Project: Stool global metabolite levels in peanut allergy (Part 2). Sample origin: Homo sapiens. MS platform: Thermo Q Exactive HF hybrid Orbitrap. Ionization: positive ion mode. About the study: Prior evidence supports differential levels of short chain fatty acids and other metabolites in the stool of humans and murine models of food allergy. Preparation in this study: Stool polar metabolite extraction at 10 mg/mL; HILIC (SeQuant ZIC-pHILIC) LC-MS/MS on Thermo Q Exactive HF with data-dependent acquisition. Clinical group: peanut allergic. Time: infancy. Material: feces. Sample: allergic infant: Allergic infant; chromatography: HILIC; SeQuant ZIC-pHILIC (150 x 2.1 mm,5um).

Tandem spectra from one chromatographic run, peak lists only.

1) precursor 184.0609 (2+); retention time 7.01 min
ions = {167.0916: 100, 75.0448: 65, 166.0501: 56, 57.0344: 44, 93.0553: 29, 119.0706: 25, 131.0704: 21, 149.0811: 18, 184.0606: 17, 148.0393: 14, 101.0601: 7, 87.0448: 5}

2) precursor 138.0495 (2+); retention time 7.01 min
ions = {138.0500: 100, 111.0392: 8, 120.0394: 8, 96.0450: 7, 95.0437: 4, 110.0351: 2, 69.0342: 2, 55.0300: 1, 111.0321: 1, 82.0406: 1, 95.0377: 1, 83.0440: 1, 94.0407: 1, 110.0601: 1}

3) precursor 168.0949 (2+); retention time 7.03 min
ions = {75.0449: 100, 120.0813: 82, 76.0481: 77, 57.0344: 75, 58.0377: 68, 138.0549: 64, 122.0880: 61, 96.0449: 36, 126.0553: 27, 94.0586: 27, 93.0553: 21, 150.0554: 21, 121.0842: 20, 168.0939: 18, 132.0737: 16, 88.0483: 14, 103.0549: 14, 78.4831: 8, 150.0845: 7, 98.0609: 7, 82.0089: 6, 102.0638: 6}

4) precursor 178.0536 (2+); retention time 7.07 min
ions = {137.0460: 100, 132.0480: 36, 178.0535: 35, 114.0377: 11, 160.0432: 8, 74.0067: 7, 119.0356: 7, 110.0352: 6, 132.0803: 5, 94.0407: 4}

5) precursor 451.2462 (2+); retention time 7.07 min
ions = {451.2476: 100, 85.0291: 21, 253.1435: 17, 67.0551: 7, 60.0817: 5, 130.0864: 3, 144.1022: 3, 151.1117: 3, 109.1015: 3, 81.0705: 3, 58.9959: 2, 169.1226: 2, 230.1208: 2, 127.1121: 2, 84.0816: 2, 145.0493: 2, 55.0550: 2, 122.0272: 2, 58.0660: 1, 79.0551: 1, 57.0344: 1, 86.0065: 1}

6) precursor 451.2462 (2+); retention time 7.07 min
ions = {451.2475: 100, 85.0291: 22, 253.1434: 18, 67.0551: 7, 60.0816: 5, 169.1228: 3, 81.0708: 3, 144.1019: 3, 130.0868: 3, 151.1115: 2, 109.1015: 2, 58.9958: 2, 230.1201: 2, 300.3647: 2, 84.0815: 2, 127.1123: 2, 145.0497: 2, 55.0552: 1, 122.0276: 1, 57.0344: 1, 231.1055: 1}

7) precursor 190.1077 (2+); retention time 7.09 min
ions = {144.1020: 100, 190.1081: 20, 88.0400: 10, 172.0970: 8, 98.0971: 6}

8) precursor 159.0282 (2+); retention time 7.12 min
ions = {159.0278: 100, 113.0798: 28, 70.0658: 20, 113.0719: 6, 117.9598: 6, 113.1077: 5, 121.7843: 4, 72.0817: 4, 86.3611: 4, 96.2252: 4, 86.0977: 4, 86.1037: 4, 78.7265: 3, 78.8852: 3, 58.9358: 3, 107.8752: 3, 77.9435: 3, 90.0628: 3, 132.5124: 3, 70.6951: 3, 79.1713: 3, 117.0740: 3}

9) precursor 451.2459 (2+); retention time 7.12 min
ions = {451.2475: 100, 85.0291: 20, 253.1436: 15, 67.0551: 7, 60.0817: 4, 81.0706: 3, 169.1224: 3, 130.0864: 3, 109.1014: 2, 144.1017: 2, 58.9958: 2, 151.1126: 2, 230.1215: 2, 127.1119: 2, 55.0552: 2, 84.0813: 1, 122.0276: 1, 145.0498: 1, 57.0344: 1, 271.1537: 1, 390.2321: 1, 58.0660: 1}

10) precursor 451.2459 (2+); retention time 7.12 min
ions = {451.2477: 100, 85.0291: 22, 253.1437: 19, 67.0551: 7, 60.0817: 4, 144.1020: 3, 130.0868: 3, 169.1223: 3, 81.0706: 3, 230.1207: 3, 151.1116: 3, 109.1018: 2, 58.9959: 2, 122.0275: 2, 84.0816: 2, 127.1122: 2, 55.0551: 2, 145.0501: 1, 57.0345: 1, 58.0662: 1, 79.0551: 1, 271.1545: 1}

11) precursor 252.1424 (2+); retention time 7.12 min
ions = {182.6280: 100, 85.0291: 67, 161.6045: 50, 338.2326: 23, 60.0816: 19, 81.0706: 19, 162.1132: 14, 148.5966: 13, 154.5972: 13, 79.0549: 12, 168.6123: 11, 91.0548: 11, 284.1853: 10, 169.6204: 10, 93.0707: 9, 67.0552: 8, 221.1535: 8, 105.0012: 7, 144.1024: 7, 86.9909: 7, 55.0552: 7, 70.0661: 7}

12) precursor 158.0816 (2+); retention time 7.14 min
ions = {112.0761: 100, 158.0812: 49, 68.0503: 25, 116.0709: 23, 84.0814: 8, 71.0499: 7, 98.0607: 6, 70.0660: 6, 88.0764: 5, 114.0667: 5, 94.0656: 5, 140.0707: 4}

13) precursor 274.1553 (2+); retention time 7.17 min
ions = {204.6411: 100, 85.0291: 53, 183.6175: 27, 91.0547: 17, 382.2586: 14, 81.0705: 14, 191.6333: 13, 60.0818: 12, 136.5781: 11, 79.0550: 11, 93.0704: 10, 88.0399: 10, 170.6097: 8, 176.6098: 8, 162.1131: 8, 105.0701: 7, 328.2108: 7, 184.6256: 7, 67.0550: 7, 258.1703: 7, 55.0551: 6, 137.0455: 6}

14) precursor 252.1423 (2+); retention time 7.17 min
ions = {182.6279: 100, 85.0291: 60, 161.6043: 43, 81.0705: 16, 338.2318: 16, 148.5968: 15, 79.0553: 15, 60.0818: 13, 93.0708: 13, 91.0550: 9, 105.0010: 9, 162.1130: 9, 154.5971: 8, 70.0658: 6, 221.1535: 5, 88.0400: 4, 168.6127: 4, 284.1862: 4, 86.9907: 4, 58.9960: 4}

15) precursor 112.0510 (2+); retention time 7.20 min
ions = {112.0510: 100, 95.0246: 19, 69.0456: 5, 94.0404: 2, 95.0606: 2, 68.0503: 1, 68.0139: 1}

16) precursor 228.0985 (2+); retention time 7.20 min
ions = {112.0509: 100, 116.0710: 60, 117.0744: 54, 84.0451: 44, 70.0660: 39, 85.0483: 28, 71.0692: 21, 210.0954: 18, 182.1010: 17, 95.0247: 7, 56.0504: 4}

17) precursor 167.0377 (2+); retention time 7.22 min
ions = {75.0448: 100, 57.0344: 83, 121.0845: 29, 93.0552: 23, 103.0394: 16, 87.0447: 14, 121.0321: 12, 119.0706: 11, 101.0602: 8, 131.0703: 7, 65.0064: 5, 149.0812: 5}

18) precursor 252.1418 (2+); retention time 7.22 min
ions = {182.6280: 100, 85.0291: 49, 161.6048: 44, 81.0705: 18, 60.0817: 17, 162.1124: 16, 148.5964: 15, 58.9960: 7, 93.0704: 7, 81.6739: 6, 81.6613: 6, 67.0551: 6, 78.1124: 6, 221.1547: 6, 91.0549: 6, 144.1030: 5, 107.8763: 5, 78.1373: 5, 78.1489: 5, 78.2275: 5, 78.1609: 5, 168.6121: 5}

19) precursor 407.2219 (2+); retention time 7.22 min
ions = {407.2210: 100, 85.0291: 41, 227.1277: 22, 125.0963: 6, 60.0816: 5, 144.1019: 4, 130.0863: 3, 332.0953: 3, 300.0689: 2, 55.0187: 2, 55.0552: 2, 211.0756: 2, 286.2003: 2, 84.0813: 2, 143.1069: 2}

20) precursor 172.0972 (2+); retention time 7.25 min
ions = {114.0553: 100, 68.0503: 31, 172.0973: 8}

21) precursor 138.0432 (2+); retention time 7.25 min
ions = {120.0395: 100, 111.0390: 92, 95.0437: 41, 110.0354: 33, 55.0299: 17, 94.0406: 15, 111.0320: 13, 82.0406: 12, 83.0439: 12, 95.0374: 8, 78.2865: 6}

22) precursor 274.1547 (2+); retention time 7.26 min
ions = {204.6411: 100, 85.0290: 67, 183.6175: 34, 382.2597: 17, 191.6341: 16, 91.0550: 15, 60.0817: 14, 136.5791: 13, 81.0706: 13, 67.0551: 12, 79.0550: 12, 93.0705: 12, 105.0705: 12, 162.1131: 12, 88.0399: 9, 105.0011: 9, 143.5866: 9, 328.2130: 9, 55.0552: 5, 144.1019: 5, 265.1499: 5, 256.1180: 5}

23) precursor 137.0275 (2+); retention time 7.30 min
ions = {110.0353: 100, 119.0355: 81, 94.0406: 50, 82.0407: 21, 55.0299: 15, 67.0300: 7}

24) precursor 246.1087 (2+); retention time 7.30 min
ions = {114.0666: 100, 246.1090: 22, 228.1353: 8, 229.1192: 5}

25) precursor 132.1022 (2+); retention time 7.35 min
ions = {86.0971: 100, 132.1021: 4}

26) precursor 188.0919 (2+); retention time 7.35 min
ions = {188.0922: 100, 170.0812: 79, 128.0710: 77, 81.0342: 71, 146.0809: 63, 142.0866: 52, 111.0445: 52, 83.0499: 34, 110.0604: 23, 126.0554: 22, 84.0452: 22, 82.0658: 20, 60.0454: 16, 100.0764: 15, 98.0608: 9, 70.0661: 9, 56.0504: 8, 58.0661: 7, 117.0742: 7, 55.0552: 7, 85.4883: 6, 86.0611: 5}

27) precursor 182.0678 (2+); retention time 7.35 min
ions = {182.0674: 100, 167.0444: 9, 154.0728: 3, 165.0410: 3, 97.0282: 1, 85.1947: 1, 112.0510: 1, 57.0454: 1, 137.0462: 1, 68.0250: 1, 165.0756: 1, 77.9393: 1, 127.0615: 1, 77.9764: 1, 78.0005: 1, 77.9083: 1, 82.0408: 1, 85.1378: 1, 81.4207: 1, 107.8745: 1, 85.2275: 1, 89.2376: 1}

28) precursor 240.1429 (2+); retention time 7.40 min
ions = {85.0290: 100, 71.0137: 61, 105.0009: 46, 58.9958: 41, 86.9905: 37, 69.0706: 35, 149.6044: 33, 55.0552: 30, 142.5966: 27, 170.6280: 23, 159.0656: 20, 205.0716: 17, 162.1130: 16, 60.0818: 9, 222.0781: 7, 95.0863: 6, 58.9316: 6, 78.6392: 6, 85.9738: 6, 194.0813: 6, 78.6122: 5, 78.6515: 5}

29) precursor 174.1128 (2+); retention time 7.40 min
ions = {156.1020: 100, 174.1127: 79, 156.0657: 45, 74.0608: 31, 101.0602: 31, 55.0551: 29, 84.0451: 17, 128.0709: 16, 82.0660: 14, 112.0762: 10, 83.0500: 9, 114.0554: 7, 138.0915: 7, 59.0500: 6, 68.0503: 5, 70.0660: 4, 56.0503: 4}

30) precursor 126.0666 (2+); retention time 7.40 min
ions = {126.0664: 100, 109.0401: 17, 95.0246: 5, 69.0454: 1}
